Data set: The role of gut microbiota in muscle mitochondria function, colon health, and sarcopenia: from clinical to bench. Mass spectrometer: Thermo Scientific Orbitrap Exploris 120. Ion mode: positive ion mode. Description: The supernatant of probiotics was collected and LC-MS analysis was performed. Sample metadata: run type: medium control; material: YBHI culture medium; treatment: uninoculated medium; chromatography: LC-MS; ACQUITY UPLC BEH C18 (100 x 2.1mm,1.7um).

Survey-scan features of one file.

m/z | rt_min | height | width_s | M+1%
235.1 | 1.74 | 7.7e8 | 4 | 12
166.1 | 1.74 | 1.1e7 | 5 | 6
305.1 | 1.74 | 6.6e6 | 3 | 17
127.0 | 1.74 | 4.3e6 | 4 | 8
453.3 | 1.74 | 4.2e6 | 5 | 25
330.2 | 1.74 | 4.2e6 | 3 | 24
324.1 | 1.75 | 1.0e7 | 5 | 14
102.1 | 1.75 | 1.0e7 | 19 | -
275.1 | 1.76 | 1.2e7 | 5 | -
297.1 | 1.76 | 9.5e6 | 4 | 16
329.1 | 1.76 | 8.6e6 | 3 | -
257.1 | 1.76 | 6.9e6 | 4 | 8
578.4 | 1.76 | 4.7e6 | 3 | 28
245.2 | 1.77 | 6.0e7 | 2 | -
344.3 | 1.78 | 3.9e7 | 5 | 19
292.1 | 1.78 | 3.4e7 | 4 | 16
209.1 | 1.78 | 2.7e7 | 4 | 10
362.2 | 1.78 | 1.3e7 | 5 | 18
366.2 | 1.78 | 4.7e6 | 5 | 18
102.1 | 1.79 | 1.1e7 | 13 | 6
511.3 | 1.79 | 8.1e6 | 5 | 27
314.1 | 1.79 | 4.4e6 | 4 | -
536.3 | 1.79 | 4.3e6 | 4 | 35
197.1 | 1.82 | 1.0e7 | 4 | 11
350.2 | 1.82 | 5.9e6 | 4 | 22
245.2 | 1.83 | 4.5e8 | 6 | 13
265.2 | 1.84 | 1.7e8 | 3 | 15
112.1 | 1.85 | 6.1e6 | 4 | -
263.1 | 1.86 | 1.8e8 | 4 | 11
301.1 | 1.86 | 5.5e7 | 5 | 15
115.1 | 1.87 | 2.1e8 | 5 | 5
70.1 | 1.87 | 1.1e7 | 4 | -
318.2 | 1.88 | 4.4e7 | 4 | 18
251.1 | 1.88 | 1.6e7 | 4 | 11
504.3 | 1.88 | 8.0e6 | 3 | 24
390.2 | 1.89 | 8.0e6 | 4 | 22
330.2 | 1.91 | 3.9e7 | 5 | 19
281.1 | 1.91 | 9.9e6 | 3 | 10
200.1 | 1.91 | 4.8e6 | 5 | 11
84.1 | 1.93 | 4.3e6 | 41 | -
329.1 | 1.94 | 4.0e7 | 3 | -
314.2 | 1.94 | 2.6e7 | 5 | 16
380.2 | 1.94 | 4.7e6 | 7 | 20
316.2 | 1.95 | 1.8e7 | 5 | 17
356.2 | 1.95 | 9.6e6 | 3 | -
231.2 | 1.96 | 3.6e8 | 2 | -
376.2 | 1.97 | 3.5e7 | 14 | 23
544.4 | 1.97 | 8.9e6 | 3 | 30
586.4 | 1.97 | 8.7e6 | 3 | 36
231.2 | 1.98 | 1.3e9 | 4 | 12
209.1 | 1.98 | 2.2e8 | 4 | 9
86.1 | 1.98 | 1.5e7 | 3 | 6
253.2 | 1.98 | 4.6e6 | 5 | 14
620.4 | 1.98 | 4.5e6 | 3 | 29
350.2 | 1.98 | 4.2e6 | 3 | 18
185.2 | 1.98 | 4.2e6 | 3 | -
441.3 | 2.01 | 4.4e6 | 7 | -
304.2 | 2.03 | 2.8e7 | 3 | 17
336.2 | 2.04 | 1.5e7 | 3 | 18
657.4 | 2.04 | 6.6e6 | 4 | 32
249.1 | 2.05 | 1.0e8 | 3 | 10
427.3 | 2.05 | 1.4e7 | 4 | 23
540.4 | 2.05 | 6.7e6 | 4 | 28
586.4 | 2.05 | 5.4e6 | 3 | 28
449.2 | 2.05 | 5.0e6 | 5 | 16
356.2 | 2.06 | 1.3e7 | 3 | 17
328.2 | 2.09 | 2.2e7 | 4 | 17
366.2 | 2.09 | 6.2e6 | 5 | 20
316.2 | 2.09 | 5.2e6 | 4 | -
346.2 | 2.10 | 1.4e7 | 7 | 17
475.3 | 2.10 | 5.2e6 | 7 | 22
374.2 | 2.10 | 4.7e6 | 3 | 15
129.1 | 2.13 | 2.1e7 | 4 | 6
295.2 | 2.14 | 2.7e7 | 5 | 16
237.1 | 2.14 | 2.0e7 | 3 | 13
419.2 | 2.15 | 2.7e7 | 3 | 20
302.2 | 2.15 | 2.2e7 | 5 | 14
308.2 | 2.15 | 1.7e7 | 3 | 15
137.0 | 2.15 | 1.4e7 | 4 | -
269.1 | 2.15 | 7.2e6 | 4 | -
563.2 | 2.15 | 5.4e6 | 4 | -
636.3 | 2.16 | 1.3e7 | 3 | 39
322.2 | 2.17 | 1.6e7 | 3 | 18
427.3 | 2.18 | 4.5e7 | 4 | 26
505.3 | 2.18 | 2.0e7 | 5 | 33
267.1 | 2.18 | 1.7e7 | 3 | 13
449.3 | 2.18 | 4.6e6 | 4 | 29
217.2 | 2.19 | 1.1e8 | 3 | 11
558.3 | 2.19 | 8.0e7 | 3 | 33
580.3 | 2.19 | 7.3e6 | 4 | 32
277.1 | 2.19 | 5.5e6 | 3 | 15
320.2 | 2.21 | 9.0e6 | 3 | -
316.2 | 2.22 | 7.5e6 | 5 | -
195.1 | 2.22 | 7.2e6 | 3 | 7
124.0 | 2.22 | 6.0e6 | 3 | -
479.3 | 2.22 | 5.8e6 | 3 | 24
121.1 | 2.24 | 5.9e7 | 5 | 7
411.3 | 2.24 | 5.4e7 | 5 | 22
548.3 | 2.24 | 3.3e7 | 4 | 32
409.2 | 2.24 | 1.0e7 | 4 | -
564.3 | 2.24 | 4.6e6 | 5 | 37
138.1 | 2.25 | 2.9e7 | 5 | 8
239.1 | 2.25 | 6.2e6 | 3 | 10
404.1 | 2.25 | 4.2e6 | 3 | -
288.2 | 2.26 | 2.0e7 | 5 | 13
491.3 | 2.27 | 5.6e7 | 6 | 29
215.1 | 2.27 | 1.5e7 | 3 | 12
513.3 | 2.27 | 5.4e6 | 7 | 31
332.2 | 2.28 | 5.2e7 | 4 | 16
473.3 | 2.29 | 3.4e7 | 4 | 28
281.1 | 2.29 | 1.6e7 | 5 | 12
243.1 | 2.29 | 1.5e7 | 3 | 9
485.3 | 2.29 | 9.8e6 | 3 | 24
342.2 | 2.30 | 2.1e7 | 22 | -
267.1 | 2.30 | 1.2e7 | 3 | 15
316.1 | 2.30 | 1.1e7 | 3 | 16
152.1 | 2.30 | 8.1e6 | 3 | -
747.4 | 2.30 | 8.1e6 | 3 | 45
552.4 | 2.30 | 6.7e6 | 13 | 28
308.2 | 2.30 | 4.8e6 | 3 | 15
441.3 | 2.30 | 3.9e6 | 11 | -
203.1 | 2.35 | 4.6e7 | 2 | 23
911.5 | 2.35 | 2.0e7 | 6 | 50
433.2 | 2.35 | 1.7e7 | 4 | 25
123.1 | 2.35 | 6.5e6 | 4 | -
889.5 | 2.36 | 5.1e7 | 6 | 53
203.1 | 2.37 | 1.2e8 | 3 | 9
237.1 | 2.37 | 2.6e7 | 3 | 14
86.1 | 2.37 | 8.4e6 | 4 | 5
530.3 | 2.37 | 7.2e6 | 3 | 28
560.3 | 2.37 | 5.3e6 | 3 | 24
233.1 | 2.38 | 7.6e7 | 4 | 10
223.1 | 2.38 | 3.2e7 | 3 | 11
636.3 | 2.38 | 1.4e7 | 3 | 39
261.1 | 2.38 | 7.7e6 | 3 | -
288.2 | 2.39 | 2.6e7 | 4 | 13
318.2 | 2.39 | 1.5e7 | 7 | 14
253.1 | 2.39 | 8.5e6 | 3 | 16
314.2 | 2.39 | 7.9e6 | 3 | 16
263.1 | 2.41 | 7.3e7 | 5 | 15
302.2 | 2.41 | 1.2e7 | 7 | 15
487.2 | 2.41 | 4.9e6 | 3 | 4
244.1 | 2.41 | 4.1e6 | 4 | -
393.2 | 2.42 | 5.4e6 | 7 | 18
221.1 | 2.45 | 9.8e6 | 4 | 8
602.3 | 2.45 | 4.6e6 | 4 | 34
457.2 | 2.47 | 8.4e6 | 3 | 23
483.2 | 2.47 | 5.1e6 | 4 | -
548.3 | 2.47 | 4.2e6 | 3 | 30
461.2 | 2.48 | 2.9e7 | 5 | 22
293.2 | 2.48 | 2.3e7 | 3 | 15
314.2 | 2.48 | 4.0e6 | 4 | 14
229.2 | 2.49 | 3.2e7 | 5 | 12
216.1 | 2.49 | 4.6e6 | 5 | -
199.1 | 2.49 | 4.2e6 | 5 | -
328.2 | 2.51 | 5.6e7 | 7 | 17
655.4 | 2.51 | 9.0e6 | 3 | 39
431.2 | 2.51 | 8.3e6 | 5 | 20
276.1 | 2.51 | 5.4e6 | 3 | 16
747.4 | 2.51 | 4.9e6 | 4 | 44
717.4 | 2.51 | 4.4e6 | 3 | 44
845.5 | 2.51 | 4.0e6 | 3 | 50
385.2 | 2.52 | 1.7e8 | 4 | 18
769.5 | 2.52 | 7.8e7 | 3 | 42
712.5 | 2.52 | 3.3e7 | 3 | 38
225.1 | 2.52 | 3.2e7 | 3 | 10
407.2 | 2.52 | 1.2e7 | 3 | 19
791.5 | 2.52 | 1.2e7 | 3 | 42
253.1 | 2.52 | 9.2e6 | 4 | 15
613.4 | 2.52 | 8.1e6 | 3 | 33
649.3 | 2.52 | 4.8e6 | 9 | -
423.2 | 2.52 | 4.3e6 | 3 | 21
511.3 | 2.52 | 4.1e6 | 3 | 31
233.1 | 2.55 | 2.9e7 | 5 | 10
302.1 | 2.55 | 9.5e6 | 3 | 21
127.1 | 2.55 | 9.2e6 | 9 | 6
99.1 | 2.55 | 6.2e6 | 5 | 4
109.1 | 2.55 | 5.2e6 | 3 | -
627.3 | 2.59 | 5.1e7 | 8 | 38
166.1 | 2.59 | 2.4e7 | 3 | -
288.2 | 2.59 | 6.8e6 | 5 | -
715.4 | 2.59 | 4.5e6 | 3 | 44
399.3 | 2.60 | 2.0e7 | 5 | 23
513.3 | 2.60 | 1.5e7 | 3 | 32
253.1 | 2.60 | 1.2e7 | 3 | -
678.4 | 2.60 | 6.8e6 | 3 | 39
393.2 | 2.60 | 6.6e6 | 3 | -
382.2 | 2.61 | 1.1e7 | 5 | 18
304.2 | 2.61 | 1.0e7 | 3 | 11
742.4 | 2.61 | 4.7e6 | 4 | 39
72.1 | 2.61 | 4.4e6 | 3 | -
166.1 | 2.62 | 9.6e8 | 3 | 10
120.1 | 2.62 | 2.0e8 | 3 | 8
251.1 | 2.62 | 1.3e7 | 3 | -
149.1 | 2.62 | 9.4e6 | 3 | 11
131.0 | 2.62 | 5.5e6 | 3 | -
417.2 | 2.62 | 4.7e6 | 7 | -
509.3 | 2.62 | 4.1e6 | 3 | 36
203.1 | 2.63 | 4.1e7 | 2 | 19
255.2 | 2.63 | 2.7e7 | 4 | 15
